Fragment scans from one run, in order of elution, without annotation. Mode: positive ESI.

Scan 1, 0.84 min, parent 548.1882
m/z (Th) & Intensity (%) \\
146.060 & 21 \\
188.071 & 100 \\
189.074 & 14 \\
205.097 & 27 \\
206.100 & 4 \\

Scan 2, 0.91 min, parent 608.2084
m/z (Th) & Intensity (%) \\
146.060 & 19 \\
188.071 & 100 \\
189.074 & 13 \\
205.097 & 33 \\
206.103 & 3 \\
265.038 & 5 \\

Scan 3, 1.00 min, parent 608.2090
m/z (Th) & Intensity (%) \\
146.060 & 20 \\
159.094 & 3 \\
188.047 & 4 \\
188.071 & 100 \\
189.074 & 14 \\
205.097 & 30 \\
206.101 & 5 \\

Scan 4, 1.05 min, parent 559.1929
m/z (Th) & Intensity (%) \\
146.060 & 16 \\
188.047 & 3 \\
188.071 & 100 \\
189.077 & 9 \\
205.097 & 28 \\

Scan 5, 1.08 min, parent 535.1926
m/z (Th) & Intensity (%) \\
133.063 & 7 \\
144.081 & 4 \\
146.060 & 18 \\
159.093 & 4 \\
188.071 & 100 \\
189.077 & 14 \\
205.097 & 30 \\
206.103 & 5 \\
287.060 & 10 \\

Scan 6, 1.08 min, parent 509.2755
m/z (Th) & Intensity (%) \\
84.082 & 7 \\
112.114 & 42 \\
129.139 & 55 \\
307.065 & 8 \\
364.118 & 43 \\
365.122 & 11 \\
435.190 & 15 \\
492.260 & 7 \\
493.259 & 6 \\
509.275 & 100 \\

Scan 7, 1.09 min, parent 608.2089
m/z (Th) & Intensity (%) \\
146.060 & 21 \\
188.047 & 4 \\
188.071 & 100 \\
189.074 & 13 \\
205.097 & 30 \\
206.100 & 4 \\

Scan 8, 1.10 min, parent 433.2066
m/z (Th) & Intensity (%) \\
83.051 & 7 \\
111.046 & 15 \\
127.077 & 3 \\
155.070 & 100 \\
156.076 & 9 \\
173.083 & 21 \\
217.108 & 16 \\
389.189 & 7 \\
433.207 & 32 \\

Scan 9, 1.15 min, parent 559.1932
m/z (Th) & Intensity (%) \\
144.081 & 3 \\
146.060 & 22 \\
159.094 & 3 \\
188.071 & 100 \\
189.074 & 9 \\
205.097 & 26 \\

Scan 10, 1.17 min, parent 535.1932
m/z (Th) & Intensity (%) \\
144.081 & 5 \\
146.060 & 21 \\
147.065 & 4 \\
159.094 & 3 \\
188.071 & 100 \\
189.074 & 15 \\
205.097 & 30 \\
206.104 & 5 \\
287.060 & 4 \\

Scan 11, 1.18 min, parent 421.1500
m/z (Th) & Intensity (%) \\
137.048 & 6 \\
153.057 & 7 \\
181.037 & 11 \\
188.074 & 3 \\
196.061 & 66 \\
197.067 & 8 \\
224.035 & 6 \\
224.055 & 100 \\
225.059 & 15 \\
242.066 & 17 \\

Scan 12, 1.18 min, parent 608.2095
m/z (Th) & Intensity (%) \\
146.060 & 20 \\
188.047 & 3 \\
188.071 & 100 \\
189.074 & 13 \\
205.097 & 32 \\
206.101 & 4 \\

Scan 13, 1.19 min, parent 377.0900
m/z (Th) & Intensity (%) \\
135.082 & 15 \\
147.045 & 83 \\
155.072 & 14 \\
163.041 & 26 \\
169.028 & 22 \\
188.073 & 23 \\
215.053 & 85 \\
233.031 & 100 \\
249.063 & 40 \\
359.078 & 21 \\

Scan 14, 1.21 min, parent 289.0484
m/z (Th) & Intensity (%) \\
84.961 & 5 \\
192.036 & 9 \\
215.052 & 5 \\
217.065 & 22 \\
235.078 & 10 \\
261.055 & 100 \\
262.059 & 16 \\
267.006 & 5 \\
279.065 & 43 \\
280.071 & 5 \\

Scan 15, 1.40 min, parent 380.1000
m/z (Th) & Intensity (%) \\
185.044 & 5 \\
218.042 & 22 \\
317.800 & 3 \\
380.095 & 100 \\

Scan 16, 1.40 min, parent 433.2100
m/z (Th) & Intensity (%) \\
83.051 & 7 \\
111.045 & 15 \\
155.070 & 100 \\
156.076 & 10 \\
173.084 & 19 \\
198.025 & 5 \\
217.111 & 15 \\
271.065 & 6 \\
389.182 & 10 \\
433.207 & 35 \\

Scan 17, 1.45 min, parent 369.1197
m/z (Th) & Intensity (%) \\
117.034 & 3 \\
145.028 & 37 \\
146.032 & 5 \\
162.055 & 8 \\
177.055 & 100 \\
178.058 & 13 \\
208.061 & 4 \\

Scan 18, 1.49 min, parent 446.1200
m/z (Th) & Intensity (%) \\
130.050 & 7 \\
139.041 & 5 \\
143.018 & 5 \\
171.011 & 100 \\
172.014 & 9 \\
179.016 & 15 \\
197.027 & 17 \\
300.053 & 7 \\
317.080 & 8 \\
371.091 & 11 \\

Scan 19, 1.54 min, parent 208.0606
m/z (Th) & Intensity (%) \\
137.047 & 30 \\
163.027 & 19 \\
165.042 & 25 \\
168.032 & 11 \\
178.050 & 55 \\
180.066 & 100 \\
181.069 & 12 \\
183.053 & 16 \\
193.037 & 35 \\
208.064 & 58 \\

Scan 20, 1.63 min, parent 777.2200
m/z (Th) & Intensity (%) \\
166.050 & 76 \\
167.055 & 5 \\
181.039 & 11 \\
194.045 & 85 \\
195.051 & 5 \\
196.061 & 66 \\
212.055 & 38 \\
224.055 & 100 \\
225.063 & 10 \\
242.066 & 26 \\

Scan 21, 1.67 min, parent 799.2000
m/z (Th) & Intensity (%) \\
185.042 & 70 \\
191.058 & 15 \\
203.055 & 15 \\
227.140 & 5 \\
231.047 & 46 \\
291.993 & 5 \\
396.097 & 15 \\
410.106 & 5 \\
426.101 & 100 \\
427.111 & 20 \\

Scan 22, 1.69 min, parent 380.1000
m/z (Th) & Intensity (%) \\
85.030 & 1 \\
145.030 & 6 \\
163.039 & 13 \\
177.057 & 8 \\
185.043 & 10 \\
203.024 & 1 \\
218.043 & 16 \\
219.049 & 1 \\
337.092 & 1 \\
380.095 & 100 \\

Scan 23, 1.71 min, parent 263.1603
m/z (Th) & Intensity (%) \\
87.046 & 16 \\
158.084 & 100 \\
159.087 & 10 \\
172.100 & 17 \\
177.057 & 16 \\
178.053 & 8 \\
196.064 & 28 \\
220.065 & 12 \\
224.059 & 14 \\
248.055 & 16 \\

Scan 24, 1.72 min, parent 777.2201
m/z (Th) & Intensity (%) \\
153.057 & 7 \\
166.050 & 82 \\
181.039 & 11 \\
194.045 & 90 \\
195.049 & 10 \\
196.060 & 62 \\
212.055 & 34 \\
224.055 & 100 \\
225.059 & 14 \\
242.066 & 24 \\

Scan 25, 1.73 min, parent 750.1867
m/z (Th) & Intensity (%) \\
163.040 & 5 \\
185.042 & 89 \\
186.048 & 9 \\
194.047 & 6 \\
203.055 & 12 \\
231.048 & 61 \\
377.084 & 19 \\
378.096 & 5 \\
396.090 & 100 \\
397.101 & 16 \\

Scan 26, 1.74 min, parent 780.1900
m/z (Th) & Intensity (%) \\
163.041 & 7 \\
166.052 & 8 \\
185.042 & 52 \\
191.055 & 11 \\
194.048 & 7 \\
203.055 & 11 \\
224.059 & 8 \\
231.048 & 30 \\
426.101 & 100 \\
427.106 & 18 \\

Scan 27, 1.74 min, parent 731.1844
m/z (Th) & Intensity (%) \\
148.039 & 4 \\
166.050 & 5 \\
178.050 & 12 \\
196.061 & 7 \\
215.052 & 5 \\
224.055 & 7 \\
377.018 & 3 \\
377.084 & 100 \\
378.088 & 23 \\
379.092 & 4 \\

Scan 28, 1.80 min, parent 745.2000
m/z (Th) & Intensity (%) \\
163.039 & 38 \\
166.050 & 39 \\
177.055 & 11 \\
194.045 & 44 \\
212.055 & 26 \\
215.053 & 11 \\
377.084 & 100 \\
378.088 & 21 \\
391.100 & 21 \\
392.103 & 5 \\

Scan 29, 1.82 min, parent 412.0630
m/z (Th) & Intensity (%) \\
109.030 & 7 \\
145.020 & 9 \\
145.030 & 36 \\
148.041 & 11 \\
163.041 & 30 \\
177.055 & 100 \\
185.045 & 21 \\
239.032 & 9 \\
248.059 & 7 \\
281.044 & 7 \\

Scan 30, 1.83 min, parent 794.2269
m/z (Th) & Intensity (%) \\
166.050 & 15 \\
185.042 & 36 \\
194.045 & 20 \\
196.060 & 51 \\
224.055 & 100 \\
225.060 & 16 \\
231.048 & 21 \\
242.066 & 55 \\
426.100 & 86 \\
427.105 & 17 \\

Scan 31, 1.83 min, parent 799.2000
m/z (Th) & Intensity (%) \\
177.056 & 5 \\
185.042 & 52 \\
191.058 & 9 \\
203.053 & 12 \\
231.047 & 38 \\
264.050 & 3 \\
396.090 & 24 \\
426.101 & 100 \\
427.104 & 21 \\

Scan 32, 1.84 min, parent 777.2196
m/z (Th) & Intensity (%) \\
166.050 & 79 \\
181.037 & 11 \\
194.045 & 87 \\
195.049 & 10 \\
196.060 & 56 \\
212.055 & 31 \\
224.055 & 100 \\
225.063 & 12 \\
242.066 & 24 \\
410.105 & 9 \\

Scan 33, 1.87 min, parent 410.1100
m/z (Th) & Intensity (%) \\
85.029 & 2 \\
177.057 & 2 \\
185.042 & 10 \\
203.055 & 3 \\
232.064 & 2 \\
248.029 & 2 \\
248.053 & 30 \\
249.060 & 4 \\
250.072 & 2 \\
410.106 & 100 \\

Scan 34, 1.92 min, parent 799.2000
m/z (Th) & Intensity (%) \\
185.042 & 73 \\
191.055 & 13 \\
203.053 & 16 \\
231.047 & 39 \\
396.089 & 13 \\
410.113 & 6 \\
411.130 & 5 \\
426.101 & 100 \\
427.105 & 21 \\
495.092 & 5 \\

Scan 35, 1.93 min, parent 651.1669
m/z (Th) & Intensity (%) \\
185.042 & 80 \\
186.047 & 3 \\
191.055 & 15 \\
203.053 & 19 \\
212.003 & 3 \\
231.047 & 40 \\
266.987 & 3 \\
426.101 & 100 \\
427.105 & 31 \\

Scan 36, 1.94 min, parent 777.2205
m/z (Th) & Intensity (%) \\
166.050 & 83 \\
178.050 & 11 \\
181.037 & 12 \\
194.045 & 91 \\
196.060 & 66 \\
208.060 & 11 \\
212.055 & 35 \\
224.055 & 100 \\
225.059 & 12 \\
242.066 & 28 \\

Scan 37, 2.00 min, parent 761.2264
m/z (Th) & Intensity (%) \\
166.050 & 18 \\
178.050 & 100 \\
179.053 & 10 \\
180.066 & 9 \\
194.045 & 20 \\
196.061 & 40 \\
208.060 & 93 \\
209.064 & 11 \\
224.055 & 19 \\
226.071 & 19 \\

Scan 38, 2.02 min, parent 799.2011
m/z (Th) & Intensity (%) \\
185.042 & 76 \\
186.046 & 5 \\
191.055 & 13 \\
203.053 & 16 \\
231.048 & 47 \\
232.051 & 4 \\
396.090 & 15 \\
426.101 & 100 \\
427.104 & 21 \\

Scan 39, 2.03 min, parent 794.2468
m/z (Th) & Intensity (%) \\
166.050 & 17 \\
181.037 & 10 \\
194.045 & 18 \\
196.060 & 60 \\
197.064 & 6 \\
212.055 & 10 \\
224.055 & 100 \\
225.059 & 13 \\
242.066 & 51 \\
243.069 & 6 \\

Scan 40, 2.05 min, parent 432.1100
m/z (Th) & Intensity (%) \\
155.070 & 11 \\
166.050 & 6 \\
181.037 & 7 \\
196.060 & 26 \\
208.060 & 9 \\
224.055 & 89 \\
225.059 & 13 \\
242.066 & 5 \\
271.060 & 100 \\
272.063 & 12 \\

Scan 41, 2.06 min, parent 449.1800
m/z (Th) & Intensity (%) \\
155.070 & 5 \\
181.037 & 9 \\
196.060 & 37 \\
197.064 & 4 \\
224.055 & 100 \\
225.059 & 14 \\
242.066 & 14 \\
287.055 & 28 \\
288.058 & 6 \\
433.207 & 5 \\

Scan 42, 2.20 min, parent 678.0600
m/z (Th) & Intensity (%) \\
166.050 & 98 \\
233.987 & 17 \\
236.003 & 100 \\
237.005 & 18 \\
238.020 & 26 \\
248.003 & 80 \\
263.998 & 54 \\
274.990 & 23 \\
276.001 & 18 \\
291.993 & 23 \\

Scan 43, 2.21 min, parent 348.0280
m/z (Th) & Intensity (%) \\
151.979 & 20 \\
181.990 & 46 \\
209.985 & 100 \\
212.001 & 19 \\
221.985 & 19 \\
237.980 & 22 \\
239.996 & 45 \\
255.990 & 56 \\
265.974 & 30 \\
307.001 & 20 \\

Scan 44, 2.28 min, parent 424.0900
m/z (Th) & Intensity (%) \\
127.040 & 4 \\
151.041 & 7 \\
169.047 & 23 \\
185.042 & 16 \\
213.037 & 100 \\
214.044 & 11 \\
231.048 & 19 \\
259.042 & 37 \\
407.088 & 9 \\
424.084 & 13 \\

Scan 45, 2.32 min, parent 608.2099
m/z (Th) & Intensity (%) \\
130.067 & 4 \\
157.078 & 31 \\
158.081 & 4 \\
170.081 & 21 \\
203.082 & 100 \\
204.085 & 18 \\
244.085 & 4 \\
355.128 & 10 \\
372.155 & 19 \\
373.160 & 7 \\

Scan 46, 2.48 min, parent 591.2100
m/z (Th) & Intensity (%) \\
113.022 & 5 \\
185.045 & 11 \\
194.045 & 7 \\
201.040 & 4 \\
203.055 & 5 \\
203.082 & 6 \\
232.071 & 23 \\
325.077 & 4 \\
381.122 & 4 \\
591.206 & 100 \\

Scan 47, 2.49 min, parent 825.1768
m/z (Th) & Intensity (%) \\
169.049 & 10 \\
213.037 & 100 \\
214.043 & 9 \\
216.030 & 4 \\
231.048 & 20 \\
259.042 & 60 \\
296.065 & 7 \\
407.090 & 10 \\
424.085 & 75 \\
425.089 & 17 \\

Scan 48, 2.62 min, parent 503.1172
m/z (Th) & Intensity (%) \\
85.029 & 3 \\
137.061 & 3 \\
145.030 & 5 \\
151.041 & 2 \\
163.039 & 10 \\
177.057 & 13 \\
191.034 & 3 \\
196.063 & 3 \\
335.079 & 5 \\
503.116 & 100 \\

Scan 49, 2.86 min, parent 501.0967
m/z (Th) & Intensity (%) \\
85.030 & 45 \\
131.050 & 43 \\
137.062 & 77 \\
163.039 & 100 \\
163.076 & 95 \\
175.077 & 19 \\
177.057 & 50 \\
187.078 & 20 \\
240.127 & 51 \\
339.052 & 27 \\

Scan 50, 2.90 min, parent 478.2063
m/z (Th) & Intensity (%) \\
148.052 & 7 \\
149.060 & 16 \\
163.039 & 13 \\
177.055 & 24 \\
191.070 & 20 \\
209.081 & 13 \\
237.076 & 100 \\
238.083 & 18 \\
317.065 & 53 \\
318.069 & 9 \\

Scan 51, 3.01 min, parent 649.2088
m/z (Th) & Intensity (%) \\
105.071 & 13 \\
133.065 & 29 \\
161.060 & 100 \\
162.065 & 10 \\
177.057 & 9 \\
191.073 & 13 \\
193.086 & 36 \\
287.055 & 21 \\
411.134 & 11 \\
649.208 & 17 \\

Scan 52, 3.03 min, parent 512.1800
m/z (Th) & Intensity (%) \\
81.035 & 4 \\
109.030 & 5 \\
121.102 & 4 \\
125.061 & 4 \\
137.060 & 35 \\
151.039 & 100 \\
152.044 & 8 \\
169.050 & 15 \\
295.081 & 11 \\
313.093 & 7 \\

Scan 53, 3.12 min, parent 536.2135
m/z (Th) & Intensity (%) \\
148.052 & 11 \\
149.060 & 21 \\
163.039 & 17 \\
177.057 & 20 \\
191.070 & 23 \\
209.081 & 18 \\
237.076 & 100 \\
238.084 & 20 \\
302.102 & 32 \\
330.097 & 17 \\

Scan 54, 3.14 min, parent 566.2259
m/z (Th) & Intensity (%) \\
137.060 & 51 \\
151.040 & 13 \\
161.060 & 47 \\
163.041 & 13 \\
199.078 & 20 \\
237.078 & 9 \\
260.085 & 9 \\
291.101 & 100 \\
292.110 & 35 \\
323.134 & 56 \\

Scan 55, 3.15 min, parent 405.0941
m/z (Th) & Intensity (%) \\
110.062 & 19 \\
123.118 & 4 \\
138.057 & 16 \\
155.072 & 5 \\
166.050 & 51 \\
177.057 & 5 \\
178.052 & 4 \\
194.045 & 100 \\
195.051 & 12 \\
389.189 & 12 \\

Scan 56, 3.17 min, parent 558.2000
m/z (Th) & Intensity (%) \\
161.062 & 18 \\
193.088 & 14 \\
220.100 & 34 \\
221.106 & 18 \\
252.123 & 100 \\
253.129 & 9 \\
258.111 & 38 \\
298.128 & 60 \\
299.137 & 10 \\
424.177 & 9 \\

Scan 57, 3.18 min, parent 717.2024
m/z (Th) & Intensity (%) \\
151.040 & 4 \\
181.052 & 4 \\
315.053 & 3 \\
329.069 & 4 \\
331.081 & 100 \\
332.084 & 21 \\
527.166 & 7 \\
555.151 & 14 \\
575.514 & 8 \\
576.516 & 7 \\

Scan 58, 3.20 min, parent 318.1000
m/z (Th) & Intensity (%) \\
81.071 & 4 \\
95.087 & 4 \\
99.045 & 4 \\
202.110 & 4 \\
257.068 & 11 \\
272.092 & 100 \\
273.095 & 18 \\
300.086 & 18 \\
301.094 & 3 \\

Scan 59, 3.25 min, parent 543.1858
m/z (Th) & Intensity (%) \\
131.049 & 22 \\
137.062 & 72 \\
159.044 & 31 \\
177.055 & 24 \\
254.143 & 30 \\
284.149 & 72 \\
323.109 & 23 \\
497.178 & 89 \\
498.201 & 26 \\
543.184 & 100 \\

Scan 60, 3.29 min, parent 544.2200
m/z (Th) & Intensity (%) \\
137.061 & 9 \\
177.055 & 20 \\
221.108 & 7 \\
235.124 & 11 \\
254.138 & 40 \\
266.143 & 14 \\
284.149 & 100 \\
285.152 & 15 \\
498.211 & 21 \\
544.214 & 11 \\

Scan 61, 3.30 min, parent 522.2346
m/z (Th) & Intensity (%) \\
121.065 & 6 \\
148.052 & 9 \\
149.060 & 15 \\
162.031 & 6 \\
177.055 & 15 \\
181.086 & 8 \\
191.070 & 24 \\
209.081 & 13 \\
237.076 & 100 \\
238.079 & 16 \\

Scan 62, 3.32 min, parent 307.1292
m/z (Th) & Intensity (%) \\
81.071 & 4 \\
115.077 & 16 \\
123.119 & 10 \\
127.040 & 9 \\
138.057 & 13 \\
166.050 & 100 \\
167.055 & 11 \\
193.063 & 11 \\
202.111 & 10 \\
307.128 & 94 \\

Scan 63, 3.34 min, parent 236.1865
m/z (Th) & Intensity (%) \\
106.043 & 58 \\
121.066 & 76 \\
142.125 & 80 \\
149.060 & 100 \\
155.072 & 35 \\
163.150 & 33 \\
177.057 & 63 \\
178.052 & 95 \\
191.073 & 67 \\
213.926 & 83 \\

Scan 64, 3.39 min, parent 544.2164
m/z (Th) & Intensity (%) \\
135.118 & 13 \\
137.062 & 15 \\
145.030 & 29 \\
177.055 & 83 \\
235.123 & 14 \\
254.138 & 39 \\
266.143 & 16 \\
284.149 & 100 \\
285.157 & 15 \\
498.219 & 20 \\

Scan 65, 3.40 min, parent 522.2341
m/z (Th) & Intensity (%) \\
121.066 & 13 \\
131.051 & 6 \\
145.030 & 5 \\
149.061 & 18 \\
177.057 & 31 \\
191.071 & 28 \\
201.056 & 5 \\
209.083 & 7 \\
237.076 & 100 \\
238.083 & 7 \\

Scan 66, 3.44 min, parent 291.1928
m/z (Th) & Intensity (%) \\
81.071 & 11 \\
87.045 & 55 \\
101.061 & 41 \\
107.050 & 10 \\
123.119 & 13 \\
137.061 & 13 \\
149.098 & 10 \\
172.097 & 100 \\
173.103 & 11 \\
186.113 & 75 \\

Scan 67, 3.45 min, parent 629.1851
m/z (Th) & Intensity (%) \\
137.062 & 36 \\
159.042 & 32 \\
335.131 & 23 \\
365.127 & 7 \\
539.195 & 15 \\
540.193 & 16 \\
583.192 & 27 \\
584.186 & 8 \\
585.207 & 21 \\
629.183 & 100 \\

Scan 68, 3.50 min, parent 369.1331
m/z (Th) & Intensity (%) \\
137.060 & 92 \\
151.041 & 25 \\
161.060 & 54 \\
202.111 & 26 \\
207.067 & 25 \\
231.083 & 26 \\
259.080 & 26 \\
260.087 & 33 \\
291.102 & 100 \\
292.111 & 37 \\

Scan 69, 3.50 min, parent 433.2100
m/z (Th) & Intensity (%) \\
83.051 & 6 \\
111.044 & 17 \\
129.056 & 5 \\
155.070 & 100 \\
156.076 & 10 \\
173.083 & 23 \\
217.110 & 16 \\
331.087 & 5 \\
389.181 & 9 \\
433.207 & 34 \\

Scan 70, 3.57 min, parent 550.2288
m/z (Th) & Intensity (%) \\
121.067 & 8 \\
131.051 & 7 \\
148.052 & 12 \\
149.060 & 19 \\
162.034 & 7 \\
177.055 & 19 \\
191.070 & 23 \\
209.081 & 10 \\
237.076 & 100 \\
238.079 & 18 \\

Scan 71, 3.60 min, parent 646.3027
m/z (Th) & Intensity (%) \\
109.102 & 25 \\
162.024 & 35 \\
173.118 & 17 \\
179.051 & 36 \\
233.062 & 32 \\
346.187 & 24 \\
364.201 & 45 \\
467.230 & 40 \\
499.249 & 100 \\
500.261 & 27 \\

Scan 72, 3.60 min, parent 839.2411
m/z (Th) & Intensity (%) \\
151.039 & 59 \\
152.044 & 5 \\
153.020 & 12 \\
241.054 & 15 \\
329.066 & 53 \\
330.075 & 13 \\
331.081 & 100 \\
332.090 & 15 \\
479.144 & 17 \\
527.166 & 13 \\

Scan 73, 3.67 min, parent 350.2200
m/z (Th) & Intensity (%) \\
81.071 & 42 \\
86.061 & 35 \\
86.099 & 24 \\
123.118 & 86 \\
143.096 & 55 \\
145.051 & 35 \\
176.112 & 24 \\
202.111 & 100 \\
287.058 & 38 \\
305.141 & 30 \\

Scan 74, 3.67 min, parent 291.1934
m/z (Th) & Intensity (%) \\
81.071 & 13 \\
87.045 & 75 \\
101.061 & 41 \\
123.119 & 15 \\
149.098 & 12 \\
151.112 & 26 \\
172.097 & 100 \\
186.113 & 87 \\
187.119 & 13 \\
202.110 & 13 \\

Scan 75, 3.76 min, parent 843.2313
m/z (Th) & Intensity (%) \\
84.066 & 5 \\
329.090 & 8 \\
343.086 & 28 \\
344.087 & 8 \\
537.147 & 19 \\
564.951 & 5 \\
753.379 & 7 \\
843.229 & 100 \\

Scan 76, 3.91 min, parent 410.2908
m/z (Th) & Intensity (%) \\
81.071 & 4 \\
85.030 & 3 \\
105.020 & 3 \\
127.040 & 5 \\
152.145 & 4 \\
180.138 & 81 \\
181.144 & 9 \\
254.180 & 10 \\
393.231 & 10 \\
410.290 & 100 \\

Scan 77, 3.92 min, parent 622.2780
m/z (Th) & Intensity (%) \\
221.056 & 7 \\
278.075 & 16 \\
287.056 & 13 \\
288.057 & 13 \\
349.181 & 23 \\
475.235 & 9 \\
493.235 & 81 \\
494.237 & 30 \\
577.268 & 9 \\
622.276 & 100 \\

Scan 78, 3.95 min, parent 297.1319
m/z (Th) & Intensity (%) \\
81.071 & 3 \\
84.961 & 2 \\
91.056 & 2 \\
95.087 & 2 \\
103.077 & 2 \\
123.118 & 3 \\
133.067 & 8 \\
232.932 & 11 \\
250.942 & 7 \\
297.131 & 100 \\

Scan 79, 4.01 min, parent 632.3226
m/z (Th) & Intensity (%) \\
145.062 & 13 \\
151.114 & 19 \\
162.024 & 14 \\
231.047 & 18 \\
275.206 & 18 \\
307.227 & 36 \\
364.231 & 23 \\
467.258 & 100 \\
468.260 & 37 \\
485.276 & 19 \\

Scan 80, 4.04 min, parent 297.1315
m/z (Th) & Intensity (%) \\
81.071 & 1 \\
95.087 & 1 \\
123.118 & 2 \\
133.065 & 15 \\
204.936 & 1 \\
225.113 & 2 \\
232.931 & 6 \\
250.943 & 4 \\
251.129 & 4 \\
297.131 & 100 \\

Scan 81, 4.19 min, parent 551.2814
m/z (Th) & Intensity (%) \\
119.051 & 2 \\
147.044 & 10 \\
148.050 & 1 \\
172.054 & 1 \\
184.075 & 1 \\
215.072 & 1 \\
389.237 & 3 \\
551.282 & 100 \\

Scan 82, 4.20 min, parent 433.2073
m/z (Th) & Intensity (%) \\
83.051 & 7 \\
111.046 & 14 \\
127.077 & 5 \\
129.056 & 5 \\
155.070 & 100 \\
156.076 & 9 \\
173.081 & 24 \\
217.107 & 16 \\
389.179 & 8 \\
433.207 & 35 \\

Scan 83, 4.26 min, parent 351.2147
m/z (Th) & Intensity (%) \\
81.071 & 3 \\
90.978 & 3 \\
123.118 & 4 \\
147.118 & 3 \\
184.136 & 3 \\
202.109 & 5 \\
319.102 & 11 \\
320.106 & 7 \\
321.113 & 2 \\
351.214 & 100 \\

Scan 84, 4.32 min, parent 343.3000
m/z (Th) & Intensity (%) \\
81.071 & 9 \\
87.045 & 7 \\
95.087 & 4 \\
123.119 & 4 \\
135.120 & 3 \\
202.110 & 4 \\
240.210 & 6 \\
240.232 & 100 \\
241.236 & 20 \\
313.112 & 4 \\

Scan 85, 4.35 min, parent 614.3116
m/z (Th) & Intensity (%) \\
231.044 & 11 \\
256.136 & 22 \\
270.103 & 11 \\
296.168 & 26 \\
358.155 & 9 \\
398.186 & 16 \\
399.192 & 11 \\
467.258 & 100 \\
468.260 & 34 \\
539.280 & 14 \\

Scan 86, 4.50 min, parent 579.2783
m/z (Th) & Intensity (%) \\
138.827 & 1 \\
147.046 & 7 \\
205.020 & 2 \\
275.204 & 2 \\
533.270 & 13 \\
534.286 & 6 \\
579.278 & 100 \\

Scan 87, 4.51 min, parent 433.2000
m/z (Th) & Intensity (%) \\
83.051 & 6 \\
111.045 & 15 \\
127.077 & 6 \\
155.070 & 100 \\
156.076 & 11 \\
173.081 & 22 \\
217.107 & 14 \\
335.259 & 7 \\
367.251 & 5 \\
389.181 & 8 \\

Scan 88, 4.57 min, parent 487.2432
m/z (Th) & Intensity (%) \\
81.071 & 8 \\
95.087 & 14 \\
134.982 & 100 \\
147.044 & 75 \\
291.105 & 12 \\
335.261 & 19 \\
357.248 & 26 \\
358.247 & 8 \\
469.231 & 55 \\
470.247 & 25 \\

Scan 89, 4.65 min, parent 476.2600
m/z (Th) & Intensity (%) \\
81.035 & 3 \\
129.056 & 3 \\
133.065 & 100 \\
134.068 & 12 \\
151.078 & 4 \\
279.122 & 8 \\
297.133 & 32 \\
298.136 & 6 \\

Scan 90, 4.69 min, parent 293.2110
m/z (Th) & Intensity (%) \\
81.070 & 21 \\
95.050 & 26 \\
95.086 & 23 \\
105.071 & 18 \\
107.086 & 37 \\
119.086 & 17 \\
133.102 & 17 \\
151.112 & 100 \\
275.200 & 44 \\
293.215 & 65 \\

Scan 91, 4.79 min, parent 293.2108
m/z (Th) & Intensity (%) \\
81.070 & 42 \\
83.086 & 59 \\
93.070 & 35 \\
105.070 & 32 \\
107.086 & 43 \\
133.101 & 38 \\
151.112 & 100 \\
275.200 & 62 \\
277.216 & 47 \\
293.215 & 72 \\

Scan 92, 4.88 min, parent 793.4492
m/z (Th) & Intensity (%) \\
379.246 & 16 \\
380.256 & 4 \\
437.193 & 100 \\
438.197 & 30 \\
439.200 & 3 \\

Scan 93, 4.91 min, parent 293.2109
m/z (Th) & Intensity (%) \\
81.071 & 87 \\
93.070 & 39 \\
95.086 & 44 \\
97.102 & 89 \\
107.086 & 56 \\
125.096 & 100 \\
151.112 & 48 \\
189.112 & 84 \\
275.200 & 87 \\
277.216 & 67 \\

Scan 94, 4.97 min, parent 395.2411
m/z (Th) & Intensity (%) \\
81.071 & 9 \\
119.087 & 12 \\
133.065 & 64 \\
195.099 & 34 \\
249.150 & 40 \\
349.235 & 100 \\
350.244 & 25 \\
365.107 & 7 \\
379.321 & 25 \\
395.240 & 69 \\

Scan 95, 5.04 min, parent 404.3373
m/z (Th) & Intensity (%) \\
81.071 & 9 \\
87.045 & 12 \\
95.087 & 8 \\
107.087 & 8 \\
109.102 & 19 \\
155.072 & 27 \\
277.219 & 8 \\
337.175 & 100 \\
338.184 & 20 \\
389.189 & 32 \\

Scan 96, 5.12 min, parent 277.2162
m/z (Th) & Intensity (%) \\
79.055 & 56 \\
81.070 & 38 \\
87.045 & 30 \\
93.070 & 100 \\
95.086 & 32 \\
107.086 & 61 \\
121.101 & 69 \\
135.117 & 90 \\
149.133 & 37 \\
172.097 & 48 \\

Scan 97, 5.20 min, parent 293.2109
m/z (Th) & Intensity (%) \\
79.055 & 54 \\
81.070 & 53 \\
93.070 & 57 \\
105.070 & 45 \\
107.086 & 72 \\
133.101 & 47 \\
149.096 & 83 \\
275.200 & 100 \\
277.216 & 55 \\
293.210 & 55 \\

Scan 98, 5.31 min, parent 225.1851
m/z (Th) & Intensity (%) \\
81.071 & 24 \\
83.086 & 100 \\
85.029 & 73 \\
95.086 & 39 \\
97.065 & 28 \\
109.102 & 33 \\
113.060 & 21 \\
129.129 & 21 \\
207.175 & 29 \\
225.189 & 77 \\

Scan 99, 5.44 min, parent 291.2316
m/z (Th) & Intensity (%) \\
79.055 & 58 \\
81.070 & 46 \\
93.070 & 100 \\
95.086 & 47 \\
107.086 & 77 \\
109.102 & 35 \\
121.101 & 80 \\
135.117 & 95 \\
149.132 & 50 \\
151.112 & 42 \\

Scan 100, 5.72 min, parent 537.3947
m/z (Th) & Intensity (%) \\
264.272 & 1 \\
537.395 & 100 \\

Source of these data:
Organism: Zea mays
Mass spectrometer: Q-Exactive
Sample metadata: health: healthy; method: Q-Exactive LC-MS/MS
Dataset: 3D-Maize I
Tags: Maize, Metabolomics, LC-MS/MS
